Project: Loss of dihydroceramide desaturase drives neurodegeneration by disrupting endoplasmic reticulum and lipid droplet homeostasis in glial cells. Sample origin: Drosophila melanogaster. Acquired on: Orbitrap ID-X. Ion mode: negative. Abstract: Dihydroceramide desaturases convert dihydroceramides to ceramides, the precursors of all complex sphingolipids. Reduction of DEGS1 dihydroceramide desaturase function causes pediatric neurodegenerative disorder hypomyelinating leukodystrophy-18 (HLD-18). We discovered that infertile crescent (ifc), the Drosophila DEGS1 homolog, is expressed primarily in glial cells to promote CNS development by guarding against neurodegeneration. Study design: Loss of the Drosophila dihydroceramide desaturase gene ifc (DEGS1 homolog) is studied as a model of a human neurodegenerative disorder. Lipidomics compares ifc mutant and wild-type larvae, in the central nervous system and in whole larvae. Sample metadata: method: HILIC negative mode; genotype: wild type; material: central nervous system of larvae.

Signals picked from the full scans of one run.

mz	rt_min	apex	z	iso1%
116.934	0.80	2.1e4	-	-
134.047	0.80	1.8e4	-	-
109.942	0.80	1.4e4	-	-
257.139	0.80	1.4e4	-	-
747.518	0.80	1.3e4	-	-
133.041	0.80	1.2e4	-	-
118.051	0.80	9.7e3	-	-
136.051	0.80	8.7e3	-	-
125.036	0.80	8.3e3	-	-
85.029	0.80	7.5e3	-	-
311.186	0.83	2.2e4	-	-
234.064	0.83	2.2e4	-	-
116.025	0.83	2.1e4	-	-
185.082	0.83	2.1e4	-	-
299.259	0.83	2.1e4	-	-
107.025	0.83	2.0e4	-	-
250.145	0.83	2.0e4	-	-
229.181	0.83	2.0e4	-	-
92.025	0.83	1.9e4	-	-
116.927	0.83	1.9e4	-	-
257.176	0.83	1.7e4	-	-
732.482	0.83	1.6e4	-	-
209.155	0.83	1.5e4	-	-
138.031	0.83	1.5e4	-	-
75.009	0.83	1.4e4	-	-
130.041	0.83	1.4e4	-	-
73.029	0.83	1.3e4	-	-
88.040	0.83	1.2e4	-	-
162.982	0.83	1.2e4	-	-
247.072	0.83	1.2e4	-	-
101.061	0.83	1.2e4	-	-
85.004	0.83	1.1e4	-	-
114.935	0.83	1.1e4	-	-
111.937	0.83	1.1e4	-	-
273.134	0.83	1.1e4	-	-
172.063	0.83	9.3e3	-	-
68.013	0.86	2.2e4	-	-
173.082	0.86	2.0e4	-	-
114.019	0.86	1.9e4	-	-
145.050	0.86	1.9e4	-	-
237.113	0.86	1.9e4	-	-
129.055	0.86	1.8e4	-	-
110.025	0.86	1.7e4	-	-
169.098	0.86	1.6e4	-	-
243.160	0.86	1.6e4	-	-
96.970	0.86	1.5e4	-	-
147.030	0.86	1.4e4	-	-
87.009	0.86	1.4e4	-	-
96.977	0.86	1.4e4	-	-
96.009	0.86	1.4e4	-	-
121.039	0.86	1.3e4	-	-
297.170	0.86	1.3e4	-	-
243.197	0.86	1.1e4	-	-
148.040	0.86	1.0e4	-	-
162.031	0.86	9.7e3	-	-
87.045	0.86	9.6e3	-	-
108.020	0.86	9.5e3	-	-
74.991	0.86	9.1e3	-	-
202.079	0.86	2.4e3	-	-
199.134	0.89	2.1e4	-	-
159.102	0.89	2.0e4	-	-
213.150	0.89	2.0e4	-	-
141.020	0.89	1.7e4	-	-
593.308	0.89	1.6e4	-	-
215.165	0.89	1.6e4	-	-
116.072	0.89	1.4e4	-	-
199.097	0.89	1.2e4	-	-
106.041	0.89	1.1e4	-	-
155.071	0.89	1.1e4	-	-
132.020	0.89	9.3e3	-	-
114.056	0.89	9.2e3	-	-
103.039	0.89	8.9e3	-	-
125.900	0.89	7.8e3	-	-
142.051	0.89	7.0e3	-	-
92.022	0.89	6.4e3	-	-
123.056	0.89	6.4e3	-	-
130.051	0.89	6.3e3	-	-
148.051	0.89	5.7e3	-	-
135.045	0.89	5.3e3	-	-
113.034	0.89	5.0e3	-	-
89.024	0.92	1.7e4	-	-
215.129	0.92	1.2e4	-	-
129.090	0.92	1.2e4	-	-
88.004	0.92	1.2e4	-	-
203.129	0.92	8.4e3	-	-
139.938	0.92	6.9e3	-	-
183.103	0.94	1.4e4	-	-
109.041	0.94	8.7e3	-	-
161.082	1.00	1.8e4	-	-
135.045	1.00	1.2e4	-	-
74.991	1.00	1.0e4	-	-
201.077	1.00	9.6e3	-	-
154.087	1.00	9.3e3	-	-
115.040	1.00	9.2e3	-	-
136.051	1.00	9.0e3	-	-
96.009	1.00	7.9e3	-	-
133.041	1.00	7.7e3	-	-
169.098	1.05	2.2e4	-	-
159.066	1.05	2.2e4	-	-
215.093	1.05	2.1e4	-	-
73.029	1.05	2.0e4	-	-
91.040	1.05	2.0e4	-	-
203.092	1.05	1.8e4	-	-
129.019	1.05	1.8e4	-	-
132.057	1.05	1.8e4	-	-
138.031	1.05	1.8e4	-	-
148.040	1.05	1.7e4	-	-
132.929	1.05	1.7e4	-	-
69.009	1.05	1.7e4	-	-
143.035	1.08	2.0e4	-	-
89.024	1.08	1.6e4	-	-
102.056	1.08	1.6e4	-	-
141.021	1.08	1.4e4	-	-
96.970	1.08	1.4e4	-	-
157.050	1.08	1.0e4	-	-
117.019	1.08	9.3e3	-	-
105.046	1.08	8.8e3	-	-
116.035	1.08	8.0e3	-	-
189.077	1.08	7.6e3	-	-
120.056	1.08	7.4e3	-	-
239.140	1.08	7.4e3	-	-
167.071	1.08	6.9e3	-	-
307.166	1.08	6.7e3	-	-
118.041	1.08	6.3e3	-	-
142.041	1.08	5.7e3	-	-
127.051	1.08	5.1e3	-	-
107.025	1.11	1.8e4	-	-
293.070	1.11	1.7e4	-	-
814.523	1.11	1.3e4	-	-
77.014	1.11	8.2e3	-	-
96.977	1.14	1.8e4	-	-
174.023	1.14	1.1e4	-	-
96.009	1.14	8.8e3	-	-
99.045	1.14	4.7e3	-	-
133.992	1.17	2.2e4	-	-
159.083	1.17	1.4e4	-	-
106.041	1.17	1.0e4	-	-
130.041	1.17	6.9e3	-	-
120.057	1.17	6.9e3	-	-
148.051	1.17	5.9e3	-	-
295.807	1.17	4.5e3	-	-
156.041	1.17	3.9e3	-	-
199.061	1.17	3.8e3	-	-
111.045	1.17	3.8e3	-	-
160.061	1.17	3.0e3	-	-
124.051	1.17	2.9e3	-	-
113.024	1.17	2.1e3	-	-
135.020	1.17	2.1e3	-	-
137.035	1.19	1.7e4	-	-
122.025	1.19	8.6e3	-	-
217.108	1.19	6.2e3	-	-
297.153	1.19	5.2e3	-	-
100.985	1.19	5.1e3	-	-
170.997	1.19	4.9e3	-	-
125.097	1.19	3.4e3	-	-
96.985	1.19	2.7e3	-	-
141.029	1.19	2.5e3	-	-
127.015	1.19	1.9e3	-	-
173.082	1.22	2.1e4	-	-
93.001	1.22	1.8e4	-	-
132.030	1.22	9.5e3	-	-
119.035	1.22	8.1e3	-	-
92.022	1.22	6.8e3	-	-
146.046	1.22	6.5e3	-	-
153.030	1.22	6.2e3	-	-
111.056	1.22	6.2e3	-	-
102.056	1.22	5.7e3	-	-
231.088	1.22	5.5e3	-	-
74.991	1.22	4.5e3	-	-
150.989	1.22	4.3e3	-	-
131.071	1.22	4.0e3	-	-
175.061	1.22	3.7e3	-	-
172.098	1.22	3.4e3	-	-
125.899	1.22	2.5e3	-	-
72.993	1.22	2.3e3	-	-
108.045	1.22	2.0e3	-	-
116.035	1.25	2.1e4	-	-
169.098	1.25	2.1e4	1	12
141.030	1.25	1.8e4	-	-
215.056	1.25	1.8e4	-	-
229.072	1.25	8.7e3	-	-
194.905	1.25	8.5e3	-	-
154.026	1.25	8.0e3	-	-
123.902	1.25	6.1e3	-	-
172.957	1.25	5.4e3	-	-
173.045	1.25	5.3e3	-	-
165.030	1.25	5.1e3	-	-
184.061	1.25	5.0e3	-	-
131.046	1.25	4.5e3	-	-
102.020	1.25	4.3e3	-	-
140.071	1.25	4.1e3	-	-
117.030	1.25	4.0e3	-	-
130.014	1.25	3.4e3	-	-
115.002	1.25	2.9e3	-	-
717.529	1.25	2.9e3	-	-
189.040	1.25	2.2e3	-	-
147.030	1.28	2.0e4	-	-
205.072	1.28	1.1e4	-	-
96.977	1.28	8.2e3	-	-
168.050	1.28	7.9e3	-	-
131.061	1.28	4.5e3	-	-
306.077	1.28	4.3e3	-	-
144.975	1.31	4.3e3	-	-
132.929	1.31	3.6e3	-	-
377.143	1.31	1.9e3	-	-
154.947	1.34	2.0e4	-	-
172.958	1.34	1.9e4	-	-
118.051	1.34	6.5e3	-	-
253.087	1.34	4.5e3	-	-
99.926	1.34	3.8e3	-	-
96.009	1.34	3.6e3	-	-
110.976	1.34	2.5e3	-	-
166.957	1.34	1.8e3	-	-
194.906	1.37	2.0e4	-	-
114.936	1.37	1.8e4	-	-
235.954	1.37	6.8e3	-	-
131.061	1.37	5.4e3	-	-
102.056	1.37	4.8e3	-	-
208.935	1.37	2.9e3	-	-
94.013	1.37	2.3e3	-	-
186.974	1.37	2.3e3	-	-
185.118	1.37	1.8e3	-	-
123.902	1.41	6.4e3	-	-
336.899	1.41	5.4e3	-	-
108.995	1.41	5.1e3	-	-
135.045	1.41	4.4e3	-	-
232.925	1.41	3.3e3	-	-
272.883	1.41	3.2e3	-	-
195.906	1.41	3.1e3	-	-
136.040	1.41	2.9e3	-	-
86.025	1.41	2.8e3	-	-
181.014	1.41	2.8e3	-	-
112.040	1.41	2.8e3	-	-
298.914	1.41	1.9e3	-	-
163.033	1.44	1.5e4	-	-
114.056	1.44	5.5e3	-	-
171.139	1.44	5.2e3	-	-
102.020	1.44	3.7e3	-	-
94.030	1.44	2.3e3	-	-
255.229	1.47	1.8e4	-	-
116.072	1.47	8.2e3	-	-
142.051	1.47	4.8e3	-	-
199.170	1.47	4.7e3	-	-
171.103	1.47	3.8e3	-	-
130.931	1.50	1.7e4	-	-
104.024	1.50	8.4e3	-	-
132.929	1.50	7.9e3	-	-
148.040	1.50	7.9e3	-	-
198.954	1.50	7.4e3	-	-
118.041	1.50	6.4e3	-	-
143.108	1.50	5.7e3	-	-
115.076	1.50	3.3e3	-	-
103.015	1.50	2.5e3	-	-
122.025	1.50	2.5e3	-	-
215.047	1.50	1.9e3	-	-
82.030	1.53	1.1e4	-	-
159.031	1.53	9.2e3	-	-
96.009	1.53	7.1e3	-	-
105.046	1.53	6.4e3	-	-
108.020	1.53	5.6e3	-	-
79.030	1.53	3.9e3	-	-
85.029	1.53	3.1e3	-	-
117.046	1.53	3.0e3	-	-
155.071	1.53	2.8e3	-	-
185.082	1.53	2.4e3	-	-
95.025	1.56	1.9e4	-	-
116.927	1.56	1.8e4	-	-
258.921	1.56	1.3e4	-	-
134.047	1.56	1.2e4	-	-
121.028	1.56	9.7e3	-	-
123.902	1.56	8.7e3	-	-
112.051	1.56	8.5e3	-	-
109.942	1.56	7.8e3	-	-
112.004	1.56	7.8e3	-	-
136.051	1.56	6.1e3	-	-
142.041	1.56	4.4e3	-	-
94.013	1.56	4.4e3	-	-
237.092	1.56	4.3e3	-	-
197.958	1.56	4.0e3	-	-
257.925	1.56	3.9e3	-	-
110.940	1.56	3.1e3	-	-
162.067	1.56	2.9e3	-	-
72.993	1.56	2.9e3	-	-
259.921	1.56	2.8e3	-	-
115.051	1.56	2.8e3	-	-
138.987	1.56	2.8e3	-	-
115.040	1.56	2.7e3	-	-
87.003	1.56	2.7e3	-	-
113.061	1.56	2.4e3	-	-
275.935	1.56	2.4e3	-	-
205.867	1.56	2.4e3	-	-
203.869	1.56	2.4e3	-	-
126.031	1.56	1.9e3	-	-
131.036	1.56	1.8e3	-	-
157.052	1.59	9.9e3	-	-
171.066	1.59	6.6e3	-	-
116.933	1.59	5.4e3	-	-
144.057	1.59	4.9e3	-	-
121.039	1.59	4.0e3	-	-
111.937	1.59	3.5e3	-	-
176.046	1.59	3.3e3	-	-
156.056	1.59	3.2e3	-	-
160.015	1.59	3.1e3	-	-
145.014	1.59	2.0e3	-	-
255.088	1.59	1.9e3	-	-
184.051	1.59	1.8e3	-	-
113.988	1.59	1.8e3	-	-
114.935	1.62	1.5e4	-	-
311.169	1.62	1.5e4	-	-
148.051	1.62	7.1e3	-	-
687.546	1.62	4.5e3	1	55
119.024	1.62	4.4e3	-	-
146.965	1.62	3.9e3	-	-
105.936	1.62	3.2e3	-	-
118.927	1.62	2.6e3	-	-
170.036	1.62	2.5e3	-	-
157.041	1.62	2.2e3	-	-
138.019	1.62	2.2e3	-	-
126.019	1.62	2.1e3	-	-
172.051	1.62	2.0e3	-	-
273.076	1.65	2.1e4	-	-
159.031	1.65	1.3e4	-	-
659.516	1.65	1.1e4	1	60
181.052	1.65	6.9e3	-	-
339.928	1.65	5.7e3	-	-
200.002	1.65	4.1e3	-	-
101.981	1.65	2.3e3	-	-
717.530	1.65	1.7e3	-	-
170.082	1.65	1.7e3	-	-
87.008	1.68	1.7e4	-	-
162.031	1.68	6.6e3	-	-
143.036	1.68	5.2e3	-	-
158.036	1.68	5.0e3	-	-
120.020	1.68	4.1e3	-	-
176.046	1.68	3.3e3	-	-
72.993	1.68	3.1e3	-	-
116.024	1.68	3.1e3	-	-
128.010	1.68	2.9e3	-	-
115.920	1.68	2.6e3	-	-
265.148	1.68	2.5e3	-	-
167.036	1.68	2.1e3	-	-
173.047	1.68	2.1e3	-	-
116.025	1.71	2.2e4	-	-
339.200	1.71	7.6e3	-	-
631.485	1.71	7.5e3	1	48
132.020	1.71	6.8e3	-	-
145.050	1.71	5.5e3	-	-
162.982	1.71	4.9e3	-	-
277.130	1.71	3.9e3	-	-
144.020	1.71	3.8e3	-	-
99.045	1.71	3.7e3	-	-
122.036	1.71	3.5e3	-	-
241.996	1.71	3.2e3	-	-
259.119	1.71	3.2e3	-	-
153.067	1.71	3.2e3	-	-
183.068	1.71	3.1e3	-	-
245.103	1.71	3.1e3	-	-
102.019	1.71	2.7e3	-	-
155.036	1.71	2.6e3	-	-
160.051	1.71	2.6e3	-	-
243.160	1.71	2.4e3	-	-
168.020	1.71	2.3e3	-	-
162.956	1.71	2.2e3	-	-
182.047	1.71	2.1e3	-	-
241.072	1.71	2.1e3	-	-
115.030	1.71	2.0e3	-	-
185.046	1.71	1.9e3	-	-
169.051	1.71	1.8e3	-	-
202.062	1.71	1.8e3	-	-
143.035	1.74	2.1e4	1	6
237.125	1.74	2.0e4	1	9
325.184	1.74	2.0e4	1	19
117.929	1.74	1.8e4	1	7
106.041	1.74	1.7e4	-	-
141.020	1.74	1.6e4	-	-
96.970	1.74	1.3e4	-	-
109.942	1.74	1.3e4	-	-
120.057	1.74	1.2e4	-	-
130.041	1.74	1.1e4	-	-
148.051	1.74	1.0e4	-	-
103.004	1.74	1.0e4	-	-
127.075	1.74	9.8e3	-	-
288.779	1.74	9.6e3	-	-
133.041	1.74	9.1e3	-	-
85.004	1.74	8.4e3	-	-
118.041	1.74	7.9e3	-	-
112.051	1.74	7.0e3	-	-
144.057	1.74	6.9e3	-	-
297.153	1.74	6.9e3	1	23
238.109	1.74	6.2e3	-	-
142.041	1.74	6.2e3	-	-
248.080	1.74	6.0e3	-	-
84.009	1.74	5.7e3	-	-
90.009	1.74	5.5e3	-	-
99.925	1.74	5.1e3	-	-
111.937	1.74	5.1e3	-	-
98.967	1.74	5.1e3	-	-
190.073	1.74	4.7e3	-	-
139.938	1.74	4.5e3	-	-
170.082	1.74	4.2e3	-	-
